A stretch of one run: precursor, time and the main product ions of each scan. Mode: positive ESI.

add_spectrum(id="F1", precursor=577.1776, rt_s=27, ions=[(127.0396, 100), (289.0923, 18), (307.0837, 6), (337.1033, 17), (436.0487, 5)])

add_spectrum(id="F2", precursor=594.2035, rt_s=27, ions=[(127.0171, 5), (127.0391, 100), (239.0078, 4), (267.0350, 4), (289.0923, 30), (290.0931, 6), (307.0797, 15), (311.0707, 15)])

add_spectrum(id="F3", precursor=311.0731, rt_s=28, ions=[(87.0467, 11), (104.0697, 7), (121.0567, 7), (130.0477, 7), (132.1043, 11), (135.0427, 7), (157.0388, 11), (180.0372, 9), (190.9912, 13), (219.0681, 9), (233.0877, 8), (272.9840, 7), (284.8285, 7), (292.9951, 10), (304.9830, 7), (306.0882, 7), (308.9720, 8), (311.0763, 100)])

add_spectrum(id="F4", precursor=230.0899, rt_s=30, ions=[(131.0490, 13), (142.0856, 15), (147.0483, 7), (155.0833, 8), (159.0445, 18), (159.9709, 13), (173.0580, 14), (173.1013, 10), (175.0407, 100), (185.0559, 8), (187.0380, 68), (187.0760, 20), (189.0607, 13), (199.0396, 11), (201.0529, 11), (201.0872, 8), (211.0751, 10), (230.0907, 69)])

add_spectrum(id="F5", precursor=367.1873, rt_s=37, ions=[(202.9821, 7), (203.0627, 7), (205.1294, 14), (217.0337, 8), (234.9647, 9), (234.9905, 17), (240.0756, 8), (243.0815, 7), (275.0251, 14), (293.0448, 8), (303.0151, 18), (310.9478, 7), (321.0274, 16), (322.0940, 7), (322.1296, 35), (339.0375, 10), (365.0836, 16), (367.1885, 100)])

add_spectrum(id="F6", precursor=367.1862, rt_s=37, ions=[(83.0854, 5), (102.9672, 6), (134.0605, 5), (160.0766, 23), (220.9341, 5), (234.9893, 17), (257.9349, 5), (264.9730, 7), (275.0244, 21), (280.9232, 8), (305.0256, 8), (306.2754, 5), (321.0253, 14), (322.1332, 19), (345.0917, 5), (365.0975, 6), (365.1375, 16), (367.1888, 100)])

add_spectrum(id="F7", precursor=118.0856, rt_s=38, ions=[(115.5019, 17), (118.0870, 100)])

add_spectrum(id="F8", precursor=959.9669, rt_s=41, ions=[(264.9154, 15), (281.9748, 12), (301.0954, 15), (400.1287, 11), (443.9986, 11), (471.3995, 17), (534.7897, 13), (627.7963, 19), (630.8459, 12), (715.9902, 12), (768.4166, 14), (777.6403, 13), (790.4419, 14), (921.9923, 44), (922.9630, 12), (940.4197, 11), (957.9843, 29), (959.9675, 100)])

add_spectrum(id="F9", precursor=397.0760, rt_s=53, ions=[(127.0412, 6), (149.0258, 10), (153.0553, 7), (178.9106, 7), (197.0911, 8), (223.1038, 7), (224.0419, 8), (233.9846, 6), (235.0555, 5), (238.9287, 6), (258.0444, 5), (277.1003, 5), (285.0669, 6), (294.9661, 8), (332.1135, 8), (337.1064, 6), (385.0901, 6), (397.0743, 100)])

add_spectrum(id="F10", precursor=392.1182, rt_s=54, ions=[(105.0148, 10), (127.0377, 100), (128.0418, 9), (145.0453, 5), (147.0427, 6), (151.0388, 8), (167.0322, 5), (169.0496, 11), (179.0709, 18), (191.0642, 5), (213.0781, 5), (235.0677, 5), (279.0217, 5), (281.0285, 4), (311.1860, 6), (321.0871, 5), (324.8868, 5), (375.0951, 12)])

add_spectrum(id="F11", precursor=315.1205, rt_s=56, ions=[(97.0271, 9), (137.0250, 8), (138.9935, 7), (139.0409, 8), (145.0579, 14), (146.0581, 7), (149.0605, 100), (149.1008, 7), (150.0595, 8), (155.0325, 28), (157.0002, 8), (182.1558, 9), (195.0239, 12), (199.0650, 12), (224.9764, 7), (261.8976, 7), (272.9745, 12), (273.0823, 10)])

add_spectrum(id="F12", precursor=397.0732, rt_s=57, ions=[(122.0710, 9), (127.0397, 16), (152.0853, 11), (180.0684, 14), (186.9650, 11), (217.0847, 10), (234.9898, 14), (237.0272, 11), (250.9867, 9), (263.0874, 10), (335.9745, 14), (338.0847, 11), (343.8354, 10), (349.0121, 9), (361.0398, 12), (367.0247, 9), (374.0479, 15), (397.0704, 100)])

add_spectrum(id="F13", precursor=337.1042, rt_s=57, ions=[(111.0406, 6), (115.9544, 6), (145.0441, 9), (156.0365, 6), (157.0468, 3), (167.0152, 4), (173.0681, 6), (218.9937, 6), (246.9989, 6), (257.0053, 4), (293.9525, 5), (314.9589, 4), (337.1065, 100)])

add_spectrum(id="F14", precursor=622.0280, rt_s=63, ions=[(177.0337, 3), (242.0452, 2), (270.9855, 2), (309.9573, 3), (332.9491, 2), (336.9474, 3), (351.9582, 3), (391.9694, 3), (393.9782, 3), (413.9718, 4), (455.9807, 4), (476.0264, 4), (477.9796, 3), (495.1204, 3), (540.0012, 11), (558.0204, 3), (606.8769, 2), (622.0305, 100)])

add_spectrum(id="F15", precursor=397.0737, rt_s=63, ions=[(127.0364, 17), (181.0733, 9), (192.0888, 7), (201.0453, 12), (219.0114, 11), (220.9665, 12), (233.1017, 7), (247.0029, 9), (271.0468, 7), (281.1555, 9), (287.9891, 7), (305.0313, 7), (317.0566, 7), (337.0189, 12), (337.1171, 7), (339.0723, 9), (353.0836, 7), (397.0768, 100)])

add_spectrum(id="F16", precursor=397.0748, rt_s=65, ions=[(127.0372, 4), (149.0243, 6), (159.9967, 6), (168.0741, 5), (188.9712, 5), (229.0017, 10), (233.0302, 7), (263.1002, 7), (268.0114, 5), (271.0471, 5), (297.0159, 5), (313.0276, 5), (333.9261, 5), (337.1038, 5), (349.0384, 6), (350.0281, 5), (374.8639, 5), (397.0766, 100)])

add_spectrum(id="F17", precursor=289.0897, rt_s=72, ions=[(84.0805, 8), (105.0290, 6), (129.1005, 6), (151.0338, 6), (160.0361, 6), (172.7880, 6), (176.9992, 5), (184.0025, 5), (188.0435, 5), (192.9875, 7), (224.0062, 9), (229.0879, 39), (230.0980, 7), (243.0426, 21), (244.0488, 6), (251.0663, 8), (271.0562, 6), (289.0874, 100)])

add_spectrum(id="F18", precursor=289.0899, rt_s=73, ions=[(125.0541, 9), (127.0408, 4), (135.0218, 4), (138.0683, 3), (151.0399, 11), (152.0116, 4), (163.0431, 6), (185.0263, 7), (185.1646, 4), (208.9786, 5), (222.0447, 6), (239.0020, 5), (242.9060, 4), (243.0480, 18), (283.0278, 5), (287.0014, 4), (287.2296, 4), (289.0894, 100)])

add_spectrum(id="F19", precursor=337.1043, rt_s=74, ions=[(76.0211, 5), (99.0663, 4), (122.0291, 6), (123.0304, 5), (127.0403, 6), (132.0161, 4), (147.0647, 4), (153.0534, 7), (155.0677, 11), (157.0359, 5), (177.0982, 5), (197.0935, 5), (285.8908, 5), (291.9047, 5), (302.0603, 10), (323.2393, 5), (335.3945, 5), (337.1033, 100)])

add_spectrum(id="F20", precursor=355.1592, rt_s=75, ions=[(127.0383, 39), (133.0439, 13), (145.0488, 27), (147.0434, 100), (157.0850, 20), (165.0310, 17), (205.0506, 13), (217.0556, 12), (225.0531, 12), (233.0293, 30), (249.0550, 22), (272.2641, 14), (306.9737, 15), (311.0731, 19), (339.1345, 16), (346.6720, 13), (353.0500, 31), (353.0819, 22)])

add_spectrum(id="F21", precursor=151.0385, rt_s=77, ions=[(89.0627, 12), (107.9989, 5), (123.0403, 12), (132.0014, 6), (135.1027, 15), (144.9812, 10), (149.0637, 6), (151.0414, 100)])

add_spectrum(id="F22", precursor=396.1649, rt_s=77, ions=[(175.0665, 7), (190.0881, 11), (234.1135, 100), (235.1134, 10), (396.1683, 76)])

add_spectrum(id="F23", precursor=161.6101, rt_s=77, ions=[(84.0806, 25), (84.9367, 10), (91.0518, 12), (112.1113, 30), (117.0529, 10), (118.0773, 13), (127.0383, 10), (129.1362, 32), (134.0388, 9), (139.0833, 28), (143.1046, 9), (145.0272, 25), (146.0563, 8), (146.1626, 59), (147.1707, 19), (149.0551, 18), (150.0667, 17), (153.0972, 100)])

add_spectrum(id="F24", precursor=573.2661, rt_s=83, ions=[(146.0286, 4), (177.0556, 36), (178.0564, 8), (265.1547, 100), (266.1606, 16), (267.1629, 5)])

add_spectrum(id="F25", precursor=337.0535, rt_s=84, ions=[(105.0148, 3), (105.0362, 3), (121.0307, 2), (129.0671, 2), (141.9889, 2), (147.0443, 5), (163.0371, 2), (187.0275, 2), (187.1018, 2), (199.0957, 2), (234.0594, 2), (237.0067, 2), (249.1493, 3), (271.0259, 2), (303.1084, 3), (304.0165, 3), (319.1706, 4), (337.0534, 100)])

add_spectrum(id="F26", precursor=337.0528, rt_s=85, ions=[(94.9143, 5), (97.0243, 4), (99.1165, 3), (105.0193, 3), (113.0737, 3), (120.0836, 3), (127.0235, 3), (146.0604, 3), (177.0576, 5), (183.0627, 3), (201.0437, 3), (231.0610, 6), (249.0595, 3), (252.0715, 4), (257.1000, 4), (303.0748, 3), (320.0064, 4), (337.0530, 100)])

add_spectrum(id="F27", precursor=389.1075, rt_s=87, ions=[(145.0293, 34), (147.0293, 5), (177.0555, 100), (178.0598, 15), (189.0399, 5), (195.0709, 5), (203.0712, 4), (207.0686, 6), (249.0782, 12)])

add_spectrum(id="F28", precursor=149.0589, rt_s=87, ions=[(88.0123, 11), (105.0374, 6), (116.9663, 6), (130.0065, 3), (130.0854, 8), (130.9795, 6), (149.0590, 100)])

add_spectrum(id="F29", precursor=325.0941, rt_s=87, ions=[(100.0780, 5), (119.0504, 11), (163.0398, 100), (176.0406, 4), (177.0484, 7), (192.1337, 5), (206.0251, 4), (223.1059, 5), (229.0875, 5), (241.0404, 6), (251.0197, 4), (252.0553, 10), (258.0231, 7), (273.9682, 5), (280.1500, 4), (281.0227, 7), (323.1593, 9), (325.0913, 6)])

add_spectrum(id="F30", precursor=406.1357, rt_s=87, ions=[(85.0296, 6), (97.9792, 4), (117.0347, 9), (127.0434, 6), (141.0508, 5), (145.0302, 27), (146.0329, 6), (169.0535, 4), (177.0321, 6), (177.0554, 100), (178.0578, 6), (179.0540, 4), (181.0682, 4), (233.0290, 15)])

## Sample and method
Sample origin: Citrus sinensis
MS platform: maXis 4G
Preparation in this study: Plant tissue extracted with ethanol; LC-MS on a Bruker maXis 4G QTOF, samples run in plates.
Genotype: rootstock: 897 (Cleo x Flying Dragon Trifoliate)
Hlb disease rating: 4
Strain: Ruby Red
Health: Sick
Material: Budwood
Study: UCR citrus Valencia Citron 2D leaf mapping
